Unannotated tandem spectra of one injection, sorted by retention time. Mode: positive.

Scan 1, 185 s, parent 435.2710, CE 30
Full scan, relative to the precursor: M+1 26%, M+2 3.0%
strong (>30%): 90.9770 367.2834
weak (<5%): 217.0577 304.1754 315.2288 333.9392 351.2362

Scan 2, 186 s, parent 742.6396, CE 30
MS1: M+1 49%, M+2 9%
strong (>30%): 79.1131 315.2292 316.2345 415.2604 416.2644 449.3107 702.8824

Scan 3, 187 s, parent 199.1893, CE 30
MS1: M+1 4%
strong (>30%): 199.1894
weak (<5%): 74.0967 111.1172

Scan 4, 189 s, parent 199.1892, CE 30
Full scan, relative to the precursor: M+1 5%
strong (>30%): 199.1894
weak (<5%): 74.0967

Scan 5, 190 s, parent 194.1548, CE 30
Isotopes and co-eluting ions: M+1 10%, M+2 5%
strong (>30%): 194.1546
weak (<5%): 98.0604 135.0445

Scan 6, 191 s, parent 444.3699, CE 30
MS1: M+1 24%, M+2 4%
strong (>30%): 71.0775 77.9741 90.9722 304.1583

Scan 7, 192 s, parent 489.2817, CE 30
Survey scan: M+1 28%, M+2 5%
strong (>30%): 421.2936
medium (5-30%): 90.9769

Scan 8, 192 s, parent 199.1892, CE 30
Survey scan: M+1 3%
strong (>30%): 199.1894
weak (<5%): 74.0966 83.0858

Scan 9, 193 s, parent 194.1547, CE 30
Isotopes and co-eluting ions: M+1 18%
strong (>30%): 194.1546
weak (<5%): 98.0601 104.0707 135.0444

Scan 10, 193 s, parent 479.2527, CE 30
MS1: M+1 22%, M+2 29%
strong (>30%): 80.9481
medium (5-30%): 88.1123 421.2939
weak (<5%): 89.1158

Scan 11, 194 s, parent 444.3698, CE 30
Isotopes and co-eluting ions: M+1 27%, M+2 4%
strong (>30%): 268.8212 319.1387 400.0899 408.4224

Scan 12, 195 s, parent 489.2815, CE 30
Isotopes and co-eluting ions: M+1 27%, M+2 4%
strong (>30%): 421.2936
medium (5-30%): 90.9769

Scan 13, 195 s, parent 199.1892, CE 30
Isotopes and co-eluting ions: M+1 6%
strong (>30%): 199.1894
weak (<5%): 74.0969

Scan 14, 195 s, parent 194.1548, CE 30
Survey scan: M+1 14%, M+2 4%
strong (>30%): 194.1546
weak (<5%): 84.0446 98.0603 135.0445

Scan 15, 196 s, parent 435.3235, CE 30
strong (>30%): 76.8002 116.2163 120.1856 140.3062 202.5627 349.3888

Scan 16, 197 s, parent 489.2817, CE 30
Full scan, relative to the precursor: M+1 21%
strong (>30%): 421.2938
medium (5-30%): 90.9772
weak (<5%): 213.8400 304.1822 388.2162

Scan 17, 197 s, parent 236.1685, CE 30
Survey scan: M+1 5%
strong (>30%): 104.0709 219.0482 236.1684
medium (5-30%): 133.1050 135.0837 141.0010 171.1203
weak (<5%): 105.0736 143.0885

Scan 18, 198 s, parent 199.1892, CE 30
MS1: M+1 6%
strong (>30%): 199.1894
weak (<5%): 74.0966 83.0857

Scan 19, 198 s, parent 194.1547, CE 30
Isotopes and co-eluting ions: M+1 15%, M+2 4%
strong (>30%): 194.1546
medium (5-30%): 135.0446
weak (<5%): 98.0601 104.0710 129.0732

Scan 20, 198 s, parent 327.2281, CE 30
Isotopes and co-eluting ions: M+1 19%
strong (>30%): 327.2281
weak (<5%): 73.0393 98.9844 115.0011 126.1189 183.9424 292.1331

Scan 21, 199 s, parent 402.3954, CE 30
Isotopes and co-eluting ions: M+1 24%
strong (>30%): 90.0864 97.1012 199.7805 262.0703 337.8799

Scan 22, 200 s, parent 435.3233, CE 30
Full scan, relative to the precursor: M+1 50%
strong (>30%): 79.8913 90.9767 340.8139 424.1008

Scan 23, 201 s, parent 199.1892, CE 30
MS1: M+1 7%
strong (>30%): 199.1895
weak (<5%): 74.0968

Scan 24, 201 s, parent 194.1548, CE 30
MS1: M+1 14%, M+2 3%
strong (>30%): 194.1546
weak (<5%): 98.0602 135.0446

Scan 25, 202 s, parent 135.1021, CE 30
strong (>30%): 73.0649

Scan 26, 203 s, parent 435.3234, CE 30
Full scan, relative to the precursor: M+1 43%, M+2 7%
strong (>30%): 200.8889 200.9079 210.9238 211.2229

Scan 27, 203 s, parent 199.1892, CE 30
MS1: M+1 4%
strong (>30%): 199.1893
weak (<5%): 74.0965 100.0760

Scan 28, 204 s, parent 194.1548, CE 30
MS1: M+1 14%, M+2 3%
strong (>30%): 194.1546
weak (<5%): 98.0604 135.0445

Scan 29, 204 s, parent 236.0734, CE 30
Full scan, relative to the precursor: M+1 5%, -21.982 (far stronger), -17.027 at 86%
strong (>30%): 104.0707 219.0483
medium (5-30%): 90.1015 141.0015 171.1206 236.0723
weak (<5%): 89.0597 95.0496 139.0420 223.2223

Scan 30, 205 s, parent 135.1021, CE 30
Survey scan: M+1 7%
strong (>30%): 73.0650

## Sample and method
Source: Homo sapiens
Instrument: Thermo Q Exactive Plus Orbitrap
Run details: method: CSH, positive mode; material: jejunum lumen supernatant; time: time point 4; factor: Time point 4
Title: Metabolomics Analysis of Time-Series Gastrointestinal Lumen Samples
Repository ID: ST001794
